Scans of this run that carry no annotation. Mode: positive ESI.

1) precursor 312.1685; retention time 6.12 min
strong (>30%): 141.070 169.066 227.071
medium (5-30%): 103.056 131.050 142.074 170.069 197.060 199.075 228.073
weak (<5%): 112.078 115.057 129.072 135.043 138.093 149.029 159.044 161.061 164.105 169.031 181.061 185.060 187.073 198.062 200.074 209.063

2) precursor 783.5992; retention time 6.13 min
strong (>30%): 337.253 355.263 357.278 373.273
medium (5-30%): 319.243 338.257 356.267 358.282 374.276
weak (<5%): 133.102 159.115 161.132 175.146 189.161 195.137 213.164 215.175 221.155 223.154 227.182 229.158 243.213 247.169 259.166 285.217 320.251 339.267 349.197

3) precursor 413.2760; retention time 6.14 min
strong (>30%): 135.120 147.118 159.115 161.135 185.134 267.208 273.222 337.255 355.261 356.262
medium (5-30%): 109.102 119.087 131.090 145.100 151.110 171.118 173.131 187.152 205.161 213.166 225.165 239.180 241.163 247.170 259.173 261.173 338.254 411.233

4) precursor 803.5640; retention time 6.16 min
strong (>30%): 413.266
medium (5-30%): 169.098 215.138 299.258 414.266
weak (<5%): 162.079 173.026 309.163 431.291 437.261 439.258 446.269 454.288 462.248 481.206

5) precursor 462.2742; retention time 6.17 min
strong (>30%): 299.255 419.214
medium (5-30%): 95.080 99.049 103.017 120.964 121.102 131.084 149.093 149.131 176.990 177.088 189.128 195.003 228.979 246.994 251.031 270.926 300.256 339.251 401.201 402.213 420.217 428.327 445.334 446.333 447.250 460.344

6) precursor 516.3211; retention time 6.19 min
strong (>30%): 184.071 457.231
medium (5-30%): 104.106 146.980 311.256 413.205 458.235
weak (<5%): 86.092 118.090 133.063 137.106 176.996 190.958 221.017 237.227 258.037 311.223 312.278 313.259 322.093 449.251 453.177 458.190 473.369 476.310 479.222 483.757 513.352

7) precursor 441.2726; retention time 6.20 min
strong (>30%): 155.011 299.257
medium (5-30%): 98.984 268.265 269.269 300.261
weak (<5%): 95.087 97.101 123.115 137.134 142.029 149.097 156.015 173.020 207.209 227.169 229.047 301.263

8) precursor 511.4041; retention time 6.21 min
strong (>30%): 137.107 475.363
medium (5-30%): 138.111 173.134 175.147 187.156 201.161 203.141 213.166 219.144 225.163 229.162 239.175 243.169 297.221 321.251 339.267 340.272 435.180 436.197 457.356 458.353 476.368 493.381 494.376
weak (<5%): 120.083 177.127 215.181

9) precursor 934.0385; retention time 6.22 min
strong (>30%): 187.108 494.321
medium (5-30%): 104.106 129.102 130.106 184.074 188.108 209.093 215.129 231.095 242.182 290.082 298.138 299.256 300.256 316.147 387.131 440.277 462.249 476.313 483.295 484.240 494.258 495.329 499.289 500.220 613.298 720.349

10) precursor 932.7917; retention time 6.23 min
strong (>30%): 187.108 494.317
medium (5-30%): 104.108 129.099 181.098 184.074 187.073 188.111 209.091 210.098 242.181 290.078 299.261 316.158 387.142 428.254 455.193 462.255 476.307 495.329 496.328 497.346 499.273 500.210 613.289 683.409 685.337 720.358

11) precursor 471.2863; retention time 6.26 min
strong (>30%): 299.256
medium (5-30%): 98.984 109.106 155.010 173.022 215.180 300.259 301.263
weak (<5%): 95.085 145.102 159.117 173.093 180.100 191.175 199.020 217.160 243.233 351.963 353.191

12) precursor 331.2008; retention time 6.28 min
strong (>30%): 215.107 225.127 285.185
medium (5-30%): 165.090 169.104 173.061 183.079 185.097 187.076 191.108 197.096 199.116 200.081 201.088 203.105 205.119 211.111 216.111 217.122 226.129 229.123 242.129 243.138 267.173 268.179 271.132 286.190
weak (<5%): 243.103

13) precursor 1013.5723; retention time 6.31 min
strong (>30%): 353.170
medium (5-30%): 187.109 354.174 371.180
weak (<5%): 129.102 171.079 307.167 355.174 356.182 366.143 371.128 394.196 414.175 417.205 481.278 494.310 547.346 683.352 684.358 766.392

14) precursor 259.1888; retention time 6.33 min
strong (>30%): 136.930 172.954 190.962 215.118 228.979
medium (5-30%): 118.919 121.090 134.098 136.109 154.940 174.095 186.082 187.124 188.109 192.953 199.083 200.097 202.145 212.106 213.114 215.156 216.133 229.135 230.144 231.156 242.151 243.152 244.154

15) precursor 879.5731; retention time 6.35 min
strong (>30%): 299.257 440.275
medium (5-30%): 268.264 300.259 379.222 422.266 441.277
weak (<5%): 120.081 155.011 198.052 216.064 225.219 269.265 301.264 380.230 423.266 442.278

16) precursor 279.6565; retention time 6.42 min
strong (>30%): 125.001 184.074 190.963 216.980 240.101
medium (5-30%): 98.981 104.108 119.087 128.989 133.103 136.928 149.013 161.014 162.945 165.009 166.065 166.941 172.953 179.025 180.958 181.030 185.076 198.968 214.964 217.069 228.981 257.088 258.044

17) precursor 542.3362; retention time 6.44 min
strong (>30%): 146.982 184.073 337.273 483.244
medium (5-30%): 95.085 104.110 338.276 359.259 484.255 485.254
weak (<5%): 109.101 113.097 135.117 137.094 137.137 147.119 161.133 164.994 175.148 177.162 228.982 240.101 245.043 263.236 339.289 348.324 360.266 486.256

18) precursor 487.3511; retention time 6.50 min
strong (>30%): 173.132 187.150 188.155 191.180 219.138 233.155 261.187 337.280 419.187 484.309
medium (5-30%): 132.096 154.011 157.106 175.100 180.103 184.072 187.109 189.164 424.325

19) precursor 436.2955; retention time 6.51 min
strong (>30%): 264.269 265.274 282.280
medium (5-30%): 95.071 95.087 98.984 107.088 109.104 117.073 123.117 142.031 151.156 155.009 182.199 207.101 211.080 283.281 331.220 339.217 362.244 418.274
weak (<5%): 105.069

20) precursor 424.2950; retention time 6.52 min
strong (>30%): 252.268
medium (5-30%): 108.044 155.011 165.092 205.123 253.275 270.284 322.308
weak (<5%): 95.088 124.995 143.094 149.131 161.137 237.099 243.212 254.271 340.228 346.313 390.277

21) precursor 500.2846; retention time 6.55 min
strong (>30%): 337.274 457.230
medium (5-30%): 120.967 176.998 195.005 338.280 359.259 377.268 439.214 458.239 473.200 474.199 497.359 500.280
weak (<5%): 95.091 99.109 146.002 149.100 175.151 201.005 210.967 249.149 251.169 368.302 378.261 440.227 459.231 485.372

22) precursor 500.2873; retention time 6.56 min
strong (>30%): 337.275 457.232
medium (5-30%): 120.969 123.115 145.999 159.116 176.997 195.004 338.274 361.272 377.267 378.264 439.223 455.193 458.234 459.245 473.193 474.200
weak (<5%): 109.102 119.087 151.075 190.971 219.168 228.986 295.221 330.279 456.186 475.205

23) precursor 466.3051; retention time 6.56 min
strong (>30%): 325.276
medium (5-30%): 122.109 123.114 135.115 137.065 139.110 149.130 151.077 155.009 191.106 233.228 294.274 325.221 326.279
weak (<5%): 91.056 93.070 107.085 109.103 134.107 327.280

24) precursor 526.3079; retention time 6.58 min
strong (>30%): 385.274 481.234
medium (5-30%): 91.050 93.071 98.981 105.072 117.072 119.082 121.105 123.084 129.072 133.102 145.103 149.096 157.101 161.100 173.023 185.133 195.000 202.174 354.287 355.284 376.203 386.283 394.215 463.224 476.294 482.233

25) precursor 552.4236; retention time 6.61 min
strong (>30%): 165.093 442.369 516.386 517.387
medium (5-30%): 109.100 151.074 166.095 167.069 175.075 177.093 178.092 184.073 197.073 203.114 205.120 207.051 218.128 219.138 235.078 385.342 443.376 457.317 458.325 499.368 504.335 517.340 518.384 534.397

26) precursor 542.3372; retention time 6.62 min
strong (>30%): 104.108 483.249
medium (5-30%): 146.983 184.075 337.276 484.252
weak (<5%): 86.098 105.110 176.995 216.981 240.100 337.207 338.213 338.278 439.224 473.202 474.197 485.256 502.329

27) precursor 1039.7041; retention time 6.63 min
strong (>30%): 520.341
medium (5-30%): 104.108 184.075 502.331 521.344
weak (<5%): 185.078 503.335 522.347 534.357 542.320 623.440

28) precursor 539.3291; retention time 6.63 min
strong (>30%): 104.108 483.249
medium (5-30%): 146.984 184.075 337.206 337.274 473.198 484.254 502.329
weak (<5%): 86.097 105.110 163.015 176.993 198.969 216.980 240.101 319.199 338.212 338.277 355.219 359.255 439.220 443.261 455.188 474.202 502.259 503.335 539.323

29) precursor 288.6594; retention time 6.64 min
strong (>30%): 104.108 125.002 184.076 214.941 256.005 272.993
medium (5-30%): 91.057 102.091 140.986 153.994 168.998 181.029 185.077 188.927 190.965 196.930 206.929 229.075 230.937 231.930 232.955 233.928 237.996 240.103 258.003 260.001 270.974 274.020

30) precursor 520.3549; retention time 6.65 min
strong (>30%): 184.075
medium (5-30%): 104.108 125.001 185.078
weak (<5%): 86.097 105.111 258.112 337.275 502.331 503.334

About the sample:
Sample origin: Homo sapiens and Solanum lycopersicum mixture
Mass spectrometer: maXis
Material: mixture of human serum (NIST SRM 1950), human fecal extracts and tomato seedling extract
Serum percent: 50
Extract: 70/30 methanol/water, SPE Oasis HLB
Title: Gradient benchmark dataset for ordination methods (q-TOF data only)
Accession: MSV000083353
